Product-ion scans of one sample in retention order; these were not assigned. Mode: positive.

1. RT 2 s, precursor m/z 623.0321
LARGE (above 30% of base peak): 477.9859 540.0061 558.0154 623.0314
MEDIUM (5-30%): 291.9383 331.9500 352.9439 393.9695 394.0160 413.9759 415.9684 455.9918 457.9779 475.9886

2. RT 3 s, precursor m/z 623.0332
LARGE (above 30% of base peak): 393.9733 455.9906 477.9932 540.0050 558.0107 623.0293
MEDIUM (5-30%): 289.9411 290.9292 413.9680 414.9692 415.9773 457.9866 475.9923 541.0154

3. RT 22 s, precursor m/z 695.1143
LARGE (above 30% of base peak): 622.0266
MEDIUM (5-30%): 159.0622 195.8848 429.9926 540.0142 541.0124 622.1364 623.0306
SMALL (below 5%): 624.0436

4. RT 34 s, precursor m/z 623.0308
LARGE (above 30% of base peak): 475.9904 477.9878 540.0055 558.0135 623.0325
MEDIUM (5-30%): 125.9927 309.9494 331.9518 351.9593 393.9713 413.9763 415.9757 455.9840 541.0092

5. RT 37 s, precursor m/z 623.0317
LARGE (above 30% of base peak): 477.9870 540.0046 558.0126 623.0339
MEDIUM (5-30%): 204.9725 269.9347 331.9535 393.9689 395.9671 413.9799 415.9717 455.9897 475.9913 541.0043

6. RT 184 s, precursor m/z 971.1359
LARGE (above 30% of base peak): 106.0625 174.0621 350.1159 622.0281
MEDIUM (5-30%): 107.0673 160.0432 186.1353 288.0736 323.1166 351.1205 372.3175 580.9662 622.1321 623.0381

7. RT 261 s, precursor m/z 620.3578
LARGE (above 30% of base peak): 477.9881 540.0060
MEDIUM (5-30%): 120.0820 125.9867 201.1236 331.9512 351.9690 371.9689 393.9706 415.9712 455.9828 457.9749 475.9954 558.0209

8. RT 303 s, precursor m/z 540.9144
LARGE (above 30% of base peak): 152.9990 210.0675 352.9455 354.9444 379.0321 381.0304 540.9119
MEDIUM (5-30%): 200.9568 211.0675 353.9521 355.9483 380.0335 382.0351 538.9148

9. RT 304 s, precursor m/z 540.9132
LARGE (above 30% of base peak): 352.9452 354.9432 379.0320 381.0288
MEDIUM (5-30%): 152.9981 202.9508 210.0665 211.0638 353.9518 355.9496 380.0351 382.0301 538.9095 540.9095

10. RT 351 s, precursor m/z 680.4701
LARGE (above 30% of base peak): 363.0358 514.9994 622.0344 680.4608
MEDIUM (5-30%): 127.0922 155.0144 271.1981 355.1477 391.1182 429.9645 450.9191 464.9228 517.2892 525.9108

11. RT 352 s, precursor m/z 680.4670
LARGE (above 30% of base peak): 123.1192 162.0478 353.1994 355.8720 382.8599 383.1673 422.8476 530.8243 548.1108 564.1481 595.0092 603.0372 622.0375 637.2065

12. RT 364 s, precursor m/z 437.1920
LARGE (above 30% of base peak): 437.1920
SMALL (below 5%): 151.9774 159.8229 160.9835 184.1766 188.8844 202.1838 222.9916 233.1625 246.9848 261.8353 302.1801 303.1235 324.9663

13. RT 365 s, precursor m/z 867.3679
LARGE (above 30% of base peak): 453.1652
MEDIUM (5-30%): 437.1985 438.2035 454.1712 455.1640
SMALL (below 5%): 272.9324 293.2110 302.1835 408.1977 452.9809 454.2638 560.1351 741.1880 782.8627

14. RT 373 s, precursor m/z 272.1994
LARGE (above 30% of base peak): 159.0658 184.0731 272.1980
MEDIUM (5-30%): 130.0603 136.9464 146.0565 160.0725 161.0744 172.0751 173.0826 174.0884 186.0885 201.0040 270.1858

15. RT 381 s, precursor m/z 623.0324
LARGE (above 30% of base peak): 540.0026 558.0184 623.0331
MEDIUM (5-30%): 311.9528 331.9530 393.9688 395.9640 413.9731 414.9549 415.9708 475.9906 476.9908 477.9836 541.0094

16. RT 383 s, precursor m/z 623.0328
LARGE (above 30% of base peak): 477.9870 540.0077 558.0129 623.0350
MEDIUM (5-30%): 267.9425 290.9296 329.9564 331.9580 393.9684 413.9802 415.9747 455.9834 475.9933 541.0142

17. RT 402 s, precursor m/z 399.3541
LARGE (above 30% of base peak): 296.2928
MEDIUM (5-30%): 99.0468 133.0683 184.0809 196.0353 211.0502 272.9358 276.0581 297.2971 311.0214 311.3125 379.3389 379.3814 397.2196

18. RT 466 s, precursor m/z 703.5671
LARGE (above 30% of base peak): 184.0709
MEDIUM (5-30%): 141.9442 204.9097 233.2205 265.1270 268.9668 283.2800 290.8097 315.1830 345.0197 371.1715 375.7700 564.5036 567.5563

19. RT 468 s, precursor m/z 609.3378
LARGE (above 30% of base peak): 609.3347
MEDIUM (5-30%): 125.0587 290.9519 297.2486 309.1983 312.1689 315.2886 323.2701 341.2120 372.1984 427.9016 550.6066 558.0250 606.3742

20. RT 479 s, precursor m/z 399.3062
LARGE (above 30% of base peak): 399.3074
MEDIUM (5-30%): 97.0958 134.1114 138.0770 184.0709 184.2333 194.9596 247.2130 296.2895 311.9510 352.3506 379.2690 397.2550 397.2907

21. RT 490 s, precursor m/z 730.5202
LARGE (above 30% of base peak): 184.0728
MEDIUM (5-30%): 109.0385 121.1020 177.1097 205.1141 213.0676 251.2328 309.3055 311.2489 391.1291 436.8542 591.5318 668.5002 686.4681

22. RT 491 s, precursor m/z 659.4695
LARGE (above 30% of base peak): 659.4734
MEDIUM (5-30%): 95.0830 119.1023 126.0656 184.1634 198.8708 202.9622 309.2537 320.2465 345.1601 356.9445 471.1848 495.2591 572.8872

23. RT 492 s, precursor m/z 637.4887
LARGE (above 30% of base peak): 227.1731 252.2264 270.2434 295.2358 298.2354 411.3205 519.2591 524.4009
MEDIUM (5-30%): 245.1862 267.2463 315.2724 365.2514 610.4888 637.4810

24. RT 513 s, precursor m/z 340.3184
LARGE (above 30% of base peak): 282.2758 283.2809
MEDIUM (5-30%): 86.9524 87.0395 95.0858 111.1222 118.9482 146.9974 156.9931 169.9636 216.9241 241.1026 284.8297 323.3019

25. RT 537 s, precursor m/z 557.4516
LARGE (above 30% of base peak): 301.2100
MEDIUM (5-30%): 167.0609 183.0995 184.8873 216.1495 232.1140 249.1239 283.2659 302.2142 303.2211 342.2279 361.0278 365.1757 497.2693

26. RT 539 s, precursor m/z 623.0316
LARGE (above 30% of base peak): 413.9763 455.9870 477.9825 540.0061 558.0209 623.0330
MEDIUM (5-30%): 264.2708 351.9646 393.9713 415.9660 475.9969 478.9808 520.0105 541.0081

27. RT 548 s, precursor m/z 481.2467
LARGE (above 30% of base peak): 481.2461
MEDIUM (5-30%): 111.0782 140.0650 149.0242 154.9747 184.8860 191.0078 211.9609 254.1943 311.9863 425.1817 425.2287 426.1819 427.1800

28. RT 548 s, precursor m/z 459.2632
LARGE (above 30% of base peak): 291.0782 347.1402
MEDIUM (5-30%): 87.0526 117.0716 147.1228 292.0841 314.1565 348.1375 378.9788 385.3522 402.2912 403.2046 405.2038 456.3382

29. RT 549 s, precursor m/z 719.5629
LARGE (above 30% of base peak): 184.0728
MEDIUM (5-30%): 87.0396 93.0776 95.0829 124.9945 129.1148 239.2334 335.0852 343.7577 420.2830 577.5095 578.5034 580.5181 654.4209

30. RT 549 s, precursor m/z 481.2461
LARGE (above 30% of base peak): 425.1741 481.2440
MEDIUM (5-30%): 136.9114 174.9813 197.0692 202.1046 228.2378 258.1586 267.1242 302.8196 312.2670 315.2848 422.2493 455.8369

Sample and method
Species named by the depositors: Homo sapiens
Mass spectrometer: maXis
Preparation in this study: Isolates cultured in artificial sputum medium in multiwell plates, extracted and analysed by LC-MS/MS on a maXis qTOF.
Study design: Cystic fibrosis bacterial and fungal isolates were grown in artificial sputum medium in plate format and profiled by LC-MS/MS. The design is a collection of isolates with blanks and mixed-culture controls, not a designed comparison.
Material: culture
Medium: artificial sputum medium
Study: CF Strains ASM Media
Tags: Cystic Fibrosis, isolates, pathogen
Accession: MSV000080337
